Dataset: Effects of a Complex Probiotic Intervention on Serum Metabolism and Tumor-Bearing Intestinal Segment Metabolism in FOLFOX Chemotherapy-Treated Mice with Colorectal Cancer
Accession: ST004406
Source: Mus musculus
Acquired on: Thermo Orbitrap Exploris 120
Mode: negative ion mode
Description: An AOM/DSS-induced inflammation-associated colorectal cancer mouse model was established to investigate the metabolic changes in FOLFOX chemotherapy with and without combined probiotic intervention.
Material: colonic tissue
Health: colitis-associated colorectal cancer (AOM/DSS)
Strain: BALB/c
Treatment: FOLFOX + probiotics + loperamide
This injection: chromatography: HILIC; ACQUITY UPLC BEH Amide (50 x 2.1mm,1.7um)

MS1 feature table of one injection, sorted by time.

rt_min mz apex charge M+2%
0.65 90.955 6.2e5 - -
0.65 916.552 5.8e5 - -
0.65 956.555 4.0e5 - -
0.65 329.232 3.9e5 - -
0.65 891.570 3.7e5 - -
0.65 830.583 3.1e5 1 -
0.65 634.865 3.0e5 2 -
0.65 324.217 2.8e5 - -
0.65 703.439 2.2e5 - -
0.65 802.557 1.8e5 - -
0.65 82.281 1.6e5 - -
0.65 120.020 1.4e5 - -
0.66 821.561 1.2e6 1 17
0.66 90.731 7.2e5 - -
0.66 948.585 5.4e5 - -
0.66 165.041 3.6e5 - -
0.66 633.859 3.4e5 - -
0.66 90.842 3.3e5 - -
0.66 101.060 3.2e5 - -
0.66 91.066 2.8e5 - -
0.66 446.238 2.5e5 - -
0.66 475.198 1.9e5 - -
0.66 87.840 1.7e5 - -
0.66 269.247 1.6e5 - -
0.67 383.242 8.6e5 1 -
0.67 804.570 3.9e5 1 -
0.67 119.036 3.6e5 - -
0.67 125.060 2.6e5 - -
0.67 95.025 2.6e5 - -
0.67 890.538 2.1e5 - -
0.67 88.064 1.9e5 - -
0.67 179.055 1.6e5 - -
0.67 807.586 1.6e5 - -
0.68 819.548 1.3e6 1 -
0.68 287.087 9.8e5 - -
0.68 157.086 7.4e5 - -
0.68 290.062 7.1e5 - -
0.68 954.538 3.6e5 - -
0.68 133.050 1.8e5 - -
0.69 716.520 1.5e6 1 13
0.69 933.586 6.8e5 - -
0.69 114.936 3.6e5 - -
0.69 712.489 3.6e5 - -
0.69 411.273 2.8e5 - -
0.69 892.553 2.3e5 - -
0.69 779.561 1.6e5 - -
0.69 224.067 1.5e5 - -
0.69 574.284 1.4e5 - -
0.70 225.112 1.4e6 - -
0.70 511.303 1.2e6 1 -
0.70 525.232 1.1e6 1 -
0.70 543.241 8.3e5 - -
0.70 187.133 8.1e5 - -
0.70 931.570 8.0e5 - -
0.70 98.024 7.8e5 - -
0.70 905.550 6.6e5 - -
0.70 294.045 6.4e5 - -
0.70 350.144 5.1e5 - -
0.70 934.567 4.9e5 - -
0.70 397.258 4.4e5 - -
0.70 481.255 4.4e5 - -
0.70 494.272 3.2e5 - -
0.70 280.066 3.1e5 - -
0.70 472.289 3.1e5 - -
0.70 354.081 3.0e5 - -
0.70 277.019 2.8e5 - -
0.70 700.330 2.7e5 - -
0.70 103.035 2.7e5 - -
0.70 191.013 2.7e5 - -
0.70 959.566 2.5e5 - -
0.70 401.082 2.4e5 - -
0.70 470.274 2.3e5 - -
0.70 190.024 2.2e5 - -
0.70 306.251 2.1e5 - -
0.70 312.072 2.1e5 - -
0.70 193.071 1.9e5 - -
0.70 277.216 1.8e5 - -
0.70 123.975 1.8e5 - -
0.70 322.113 1.7e5 - -
0.70 333.117 1.7e5 - -
0.70 446.274 1.6e5 - -
0.70 116.035 1.6e5 - -
0.72 118.014 1.5e6 - -
0.72 498.287 1.3e6 1 -
0.72 367.098 6.8e5 - -
0.72 795.544 5.8e5 1 -
0.72 416.154 4.9e5 - -
0.72 112.003 4.8e5 - -
0.72 907.570 4.0e5 - -
0.72 765.546 3.7e5 - -
0.72 148.033 3.1e5 - -
0.72 163.112 2.6e5 - -
0.72 922.573 2.6e5 - -
0.72 381.124 2.6e5 - -
0.72 91.055 2.5e5 - -
0.72 698.314 2.3e5 - -
0.72 518.274 2.2e5 - -
0.72 846.572 2.1e5 - -
0.72 936.580 2.1e5 - -
0.72 175.097 2.0e5 - -
0.72 286.040 1.9e5 - -
0.72 973.610 1.9e5 - -
0.72 992.603 1.8e5 - -
0.72 183.102 1.5e5 - -
0.72 190.050 1.5e5 - -
0.73 130.014 1.2e6 - -
0.73 205.028 1.1e6 1 -
0.73 947.598 8.0e5 - -
0.73 701.311 5.1e5 1 -
0.73 320.097 4.9e5 - -
0.73 793.534 4.4e5 1 -
0.73 295.030 4.3e5 - -
0.73 293.050 3.7e5 - -
0.73 908.543 3.6e5 1 -
0.73 338.053 3.4e5 - -
0.73 306.082 3.1e5 - -
0.73 921.581 3.0e5 - -
0.73 497.287 3.0e5 - -
0.73 904.557 2.8e5 - -
0.73 971.597 2.6e5 1 -
0.73 688.489 2.4e5 - -
0.73 484.217 2.4e5 - -
0.73 924.597 2.2e5 - -
0.73 124.979 2.1e5 - -
0.73 297.065 2.1e5 - -
0.73 74.024 2.0e5 - -
0.73 380.045 1.9e5 - -
0.74 250.056 1.5e6 - -
0.74 433.217 9.8e5 1 -
0.74 172.024 9.5e5 - -
0.74 930.575 7.9e5 - -
0.74 932.590 6.0e5 - -
0.74 416.191 5.3e5 - -
0.74 906.533 3.8e5 - -
0.74 434.201 3.4e5 - -
0.74 544.246 3.0e5 - -
0.74 906.568 2.9e5 - -
0.74 144.030 2.7e5 - -
0.74 417.138 2.5e5 - -
0.74 154.014 2.2e5 - -
0.74 229.012 2.2e5 - -
0.74 399.128 2.0e5 - -
0.74 990.589 2.0e5 - -
0.74 140.010 2.0e5 - -
0.74 263.040 1.9e5 - -
0.74 236.019 1.8e5 - -
0.74 116.934 1.8e5 - -
0.75 162.040 7.4e5 - -
0.75 949.611 7.1e5 1 -
0.75 249.062 5.8e5 - -
0.75 128.035 4.4e5 - -
0.75 314.017 4.1e5 - -
0.75 296.991 2.8e5 - -
0.75 975.625 2.5e5 1 -
0.75 935.567 2.4e5 - -
0.75 303.071 2.3e5 - -
0.75 248.972 2.1e5 - -
0.75 545.256 1.8e5 - -
0.75 124.987 1.6e5 - -
0.75 137.024 1.5e5 - -
0.75 160.024 1.4e5 - -
0.76 183.015 6.8e5 - -
0.76 363.066 5.7e5 - -
0.76 699.296 5.2e5 1 -
0.76 275.040 4.2e5 - -
0.76 923.597 3.5e5 - -
0.76 674.314 2.9e5 - -
0.76 307.066 2.2e5 - -
0.76 363.049 2.1e5 - -
0.76 485.201 2.0e5 - -
0.76 974.607 1.5e5 - -
0.76 89.013 1.4e5 - -
0.77 145.014 1.6e6 - -
0.77 175.024 1.1e6 - -
0.77 346.040 6.4e5 - -
0.77 321.081 4.1e5 - -
0.77 424.132 2.6e5 - -
0.77 177.990 2.6e5 - -
0.77 281.050 2.3e5 - -
0.77 302.050 1.6e5 - -
0.77 396.076 1.5e5 - -
0.78 386.032 4.7e5 - -
0.78 485.277 3.2e5 - -
0.78 94.029 2.4e5 - -
0.78 351.092 2.1e5 - -
0.78 80.965 2.0e5 - -
0.78 1014.593 1.7e5 - -
0.78 288.046 1.5e5 - -
0.78 271.040 1.4e5 - -
0.78 127.003 1.4e5 - -
0.79 97.004 8.9e5 - -
0.79 339.038 3.5e5 - -
0.79 123.902 2.2e5 - -
0.80 172.998 2.1e5 - -
0.80 287.004 2.1e5 - -
0.80 703.328 1.9e5 - -
0.81 415.178 9.6e5 - -
0.81 131.023 1.4e5 - -
0.83 413.162 1.0e6 - -
0.83 143.071 6.0e5 - -
0.83 72.993 5.3e5 - -
0.83 210.016 4.4e5 - -
0.83 238.008 4.3e5 - -
0.83 956.604 3.8e5 - -
0.83 954.591 3.4e5 - -
0.83 235.034 1.9e5 - -
0.83 307.029 1.6e5 - -
0.83 502.141 1.6e5 - -
0.84 381.030 1.3e6 1 -
0.84 83.013 1.0e6 - -
0.84 227.091 8.7e5 - -
0.84 409.002 6.4e5 - -
0.84 330.012 4.4e5 - -
0.84 312.002 3.7e5 - -
0.84 280.030 3.7e5 - -
0.84 561.252 3.6e5 - -
0.84 174.055 3.2e5 - -
0.84 251.040 2.9e5 - -
0.84 82.954 2.6e5 - -
0.84 358.005 2.2e5 - -
0.84 272.933 2.1e5 - -
0.84 379.014 1.8e5 - -
0.84 978.590 1.7e5 - -
0.84 560.269 1.7e5 - -
0.84 272.943 1.7e5 - -
0.84 297.073 1.7e5 - -
0.84 85.004 1.5e5 - -
0.85 393.028 1.3e6 1 -
0.85 410.055 4.9e5 - -
0.85 355.065 4.0e5 - -
0.85 337.039 3.4e5 - -
0.85 292.030 3.4e5 - -
0.85 139.002 2.9e5 - -
0.85 290.051 2.3e5 - -
0.85 167.020 2.1e5 - -
0.85 409.023 1.9e5 - -
0.85 982.619 1.6e5 1 -
0.86 282.008 1.5e6 - -
0.86 88.004 1.4e6 - -
0.86 290.944 1.1e6 1 -
0.86 297.982 7.7e5 - -
0.86 121.999 5.1e5 - -
0.86 305.012 3.4e5 - -
0.86 289.030 3.2e5 - -
0.86 333.007 3.2e5 - -
0.86 518.002 3.1e5 - -
0.86 304.028 2.4e5 - -
0.86 673.282 2.2e5 - -
0.86 502.028 2.2e5 - -
0.86 288.928 2.1e5 - -
0.86 270.945 1.9e5 - -
0.86 373.980 1.9e5 - -
0.86 319.028 1.8e5 - -
0.86 955.593 1.7e5 - -
0.86 127.014 1.6e5 - -
0.86 533.975 1.6e5 - -
0.87 173.118 1.5e6 - -
0.87 432.222 5.4e5 1 -
0.87 331.053 3.8e5 - -
0.87 426.029 3.7e5 - -
0.87 381.263 3.5e5 - -
0.87 455.115 2.6e5 - -
0.87 382.959 2.2e5 - -
0.87 308.954 1.7e5 - -
0.87 186.986 1.6e5 - -
0.88 257.077 1.3e6 1 -
0.88 675.297 1.3e6 1 -
0.88 117.928 3.1e5 - -
0.88 138.970 2.6e5 - -
0.88 204.066 2.1e5 - -
0.88 366.985 1.8e5 - -
0.89 155.001 1.3e6 - -
0.89 83.025 1.0e6 - -
0.89 376.305 1.0e6 - -
0.89 353.232 8.3e5 1 -
0.89 148.040 7.1e5 - -
0.89 369.006 6.5e5 - -
0.89 320.072 5.5e5 - -
0.89 117.055 5.2e5 - -
0.89 97.040 2.8e5 - -
0.89 431.092 2.5e5 - -
0.89 308.985 2.5e5 - -
0.89 545.258 2.1e5 - -
0.89 72.009 2.0e5 - -
0.89 120.020 1.9e5 - -
0.89 272.025 1.8e5 - -
0.89 605.188 1.4e5 - -
0.89 527.247 1.4e5 - -
0.89 317.098 1.4e5 - -
0.90 574.285 1.6e6 - -
0.90 323.087 1.4e6 1 -
0.90 557.258 1.4e6 1 -
0.90 271.075 7.1e5 - -
0.90 446.238 6.9e5 - -
0.90 468.220 3.6e5 - -
0.90 595.211 3.0e5 - -
0.90 402.007 2.7e5 - -
0.90 227.001 1.6e5 - -
0.90 580.977 1.4e5 - -
0.91 579.240 4.7e5 1 -
0.91 465.245 4.4e5 - -
0.91 481.219 2.4e5 - -
0.91 484.193 2.2e5 - -
0.91 479.230 1.7e5 - -
0.91 468.258 1.6e5 - -
0.92 329.232 3.7e5 - -
0.92 761.579 2.2e5 - -
0.94 384.980 3.2e5 - -
0.94 281.088 3.1e5 - -
0.94 328.033 2.8e5 - -
0.94 270.985 2.3e5 - -
0.94 211.021 1.7e5 - -
0.94 253.991 1.5e5 - -
0.95 142.020 2.5e5 - -
0.95 533.295 2.5e5 - -
0.95 96.009 1.5e5 - -
0.96 255.011 5.1e5 - -
0.96 272.038 5.1e5 - -
0.96 196.985 3.3e5 - -
0.96 183.986 2.5e5 - -
0.96 194.990 2.2e5 - -
0.96 466.983 2.1e5 - -
0.96 451.009 2.1e5 - -
0.96 349.057 1.8e5 - -
0.96 275.012 1.7e5 - -
0.96 376.087 1.6e5 - -
0.97 101.024 1.2e6 - -
0.97 84.009 9.1e5 - -
0.97 202.071 6.5e5 - -
0.97 323.061 6.4e5 - -
0.97 340.087 4.7e5 - -
0.97 143.991 4.5e5 - -
0.97 341.109 3.0e5 - -
0.97 307.083 2.6e5 - -
0.97 455.103 2.1e5 - -
0.97 234.061 2.1e5 - -
0.97 201.996 2.0e5 - -
0.97 212.017 1.7e5 - -
0.97 366.132 1.7e5 - -
0.97 265.066 1.6e5 - -
0.97 254.999 1.5e5 - -
0.97 207.952 1.5e5 - -
0.97 262.092 1.4e5 - -
0.98 113.024 1.7e6 1 -
0.98 146.965 1.6e6 - -
0.98 131.034 1.5e6 1 -
0.98 181.011 5.1e5 - -
0.98 212.040 3.8e5 - -
0.98 288.011 2.3e5 - -
0.98 235.973 2.3e5 - -
0.98 257.986 2.0e5 - -
0.98 290.986 1.6e5 - -
0.99 156.990 1.7e6 - -
0.99 201.025 1.1e6 1 13
0.99 217.002 8.3e5 - -
0.99 162.939 5.2e5 - -
0.99 159.029 2.8e5 - -
0.99 199.959 2.3e5 - -
0.99 166.014 1.8e5 - -
0.99 101.980 1.7e5 - -
0.99 159.965 1.7e5 - -
0.99 199.021 1.5e5 - -
0.99 217.970 1.4e5 - -
0.99 114.056 1.4e5 - -
0.99 172.957 1.4e5 - -
1.00 119.034 1.5e5 - -
1.00 112.015 1.4e5 - -
1.00 160.025 1.4e5 - -
1.01 124.991 1.1e6 - -
1.01 287.610 1.7e5 - -
1.03 114.019 3.2e5 - -
1.04 116.972 6.9e5 - -
1.04 413.056 6.0e5 - -
1.04 132.946 2.9e5 - -
1.04 238.048 2.6e5 - -
1.04 174.977 2.0e5 - -
1.04 118.969 2.0e5 - -
1.04 300.927 1.9e5 - -
1.04 168.033 1.5e5 - -
1.05 135.920 8.6e5 - -
1.05 230.997 6.3e5 - -
1.05 135.894 6.2e5 - -
1.05 121.943 6.0e5 - -
1.05 357.996 4.9e5 - -
1.05 209.948 4.8e5 - -
1.05 303.137 4.8e5 - -
1.05 154.036 4.0e5 - -
1.05 134.047 4.0e5 - -
1.05 242.015 3.6e5 - -
1.05 373.970 3.5e5 - -
1.05 132.900 3.1e5 - -
1.05 317.017 2.7e5 - -
1.05 137.917 2.7e5 - -
1.05 340.078 2.6e5 - -
1.05 311.222 2.3e5 - -
1.05 166.860 2.2e5 - -
1.05 211.108 1.9e5 - -
1.05 248.034 1.6e5 - -
1.05 441.201 1.6e5 - -
1.05 872.583 1.5e5 - -
